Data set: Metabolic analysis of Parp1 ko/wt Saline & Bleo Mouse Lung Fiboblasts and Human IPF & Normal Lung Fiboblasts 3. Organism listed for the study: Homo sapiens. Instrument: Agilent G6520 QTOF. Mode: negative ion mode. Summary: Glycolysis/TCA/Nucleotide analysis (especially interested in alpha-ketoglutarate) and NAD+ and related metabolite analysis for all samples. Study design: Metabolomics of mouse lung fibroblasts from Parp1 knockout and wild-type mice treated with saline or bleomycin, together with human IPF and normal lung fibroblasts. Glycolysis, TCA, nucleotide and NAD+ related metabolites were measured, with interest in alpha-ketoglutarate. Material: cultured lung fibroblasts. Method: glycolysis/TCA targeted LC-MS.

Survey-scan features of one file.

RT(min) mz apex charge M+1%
0.49 136.892 9.4e2 - -
0.49 250.038 6.1e2 - -
0.51 1007.998 9.9e2 - -
0.51 316.059 4.9e2 - -
0.52 181.005 5.6e2 - -
0.54 274.051 1.1e3 - -
0.57 210.933 6.1e2 - -
0.57 115.038 6.0e2 - -
0.57 150.933 5.3e2 - -
0.59 387.019 1.1e3 - -
0.59 151.052 1.0e3 - -
0.59 427.010 8.9e2 - -
0.59 469.941 8.5e2 - -
0.59 183.006 5.9e2 - -
0.59 994.019 5.7e2 - -
0.59 503.965 5.0e2 - -
0.60 208.069 8.6e2 - -
0.62 271.152 6.3e2 - -
0.62 187.097 5.3e2 - -
0.65 1040.322 8.1e2 - -
0.65 279.234 5.1e2 - -
0.67 882.010 6.0e2 - -
0.67 297.026 5.6e2 - -
0.69 312.909 8.8e2 - -
0.69 303.234 5.0e2 - -
0.69 249.978 4.8e2 - -
0.70 331.917 5.1e2 - -
0.70 135.893 5.1e2 - -
0.72 194.902 7.6e2 - -
0.72 314.902 6.5e2 - -
0.75 151.043 4.9e2 - -
0.77 210.930 6.9e2 - -
0.77 1080.010 5.0e2 - -
0.77 1036.060 4.9e2 - -
0.79 113.021 1.2e3 - -
0.79 305.249 1.1e3 - -
0.79 262.061 1.1e3 - -
0.79 1034.993 8.8e2 - -
0.79 866.993 7.7e2 - -
0.79 989.027 7.7e2 - -
0.79 1010.018 7.3e2 - -
0.79 345.011 6.9e2 - -
0.79 876.996 6.2e2 - -
0.79 228.202 5.8e2 - -
0.79 183.002 5.8e2 - -
0.79 303.002 5.5e2 - -
0.79 709.952 5.4e2 - -
0.79 707.994 5.1e2 - -
0.80 1006.971 5.4e2 - -
0.80 427.004 4.7e2 - -
0.82 208.933 1.2e3 - -
0.82 208.069 7.8e2 - -
0.82 259.919 5.8e2 - -
0.82 232.925 4.9e2 - -
0.82 209.071 4.8e2 - -
0.84 365.028 7.8e2 - -
0.84 1005.010 5.1e2 - -
0.89 332.912 8.9e2 - -
0.89 271.082 6.9e2 - -
0.90 435.087 1.1e3 - -
0.92 386.819 5.2e2 - -
0.92 142.019 5.2e2 - -
0.92 380.988 5.0e2 - -
0.95 316.063 6.9e2 - -
0.95 305.022 6.8e2 - -
0.95 388.820 6.2e2 - -
0.95 265.150 6.1e2 - -
0.95 429.012 5.2e2 - -
0.95 118.969 4.7e2 - -
0.97 299.000 8.2e2 - -
0.97 271.158 6.6e2 - -
0.97 209.070 4.8e2 - -
0.99 210.931 6.1e2 - -
0.99 92.928 5.4e2 - -
1.00 449.096 6.6e2 - -
1.00 329.923 6.0e2 - -
1.02 271.086 6.1e2 - -
1.02 262.064 5.3e2 - -
1.04 387.014 6.5e2 - -
1.07 199.169 9.8e2 - -
1.07 941.000 7.6e2 - -
1.07 994.027 5.4e2 - -
1.09 999.018 1.2e3 - -
1.09 469.944 7.5e2 - -
1.09 1177.238 5.9e2 - -
1.09 303.232 5.8e2 - -
1.09 757.981 5.4e2 - -
1.09 1034.987 5.2e2 - -
1.09 150.935 4.8e2 - -
1.10 276.048 5.3e2 - -
1.12 235.177 8.0e2 - -
1.12 345.086 6.8e2 - -
1.12 211.064 4.9e2 - -
1.14 331.918 7.2e2 - -
1.14 276.929 6.4e2 - -
1.14 259.919 5.7e2 - -
1.15 130.087 6.8e2 - -
1.17 116.074 5.5e2 - -
1.19 249.973 7.6e2 - -
1.20 305.019 1.2e3 - -
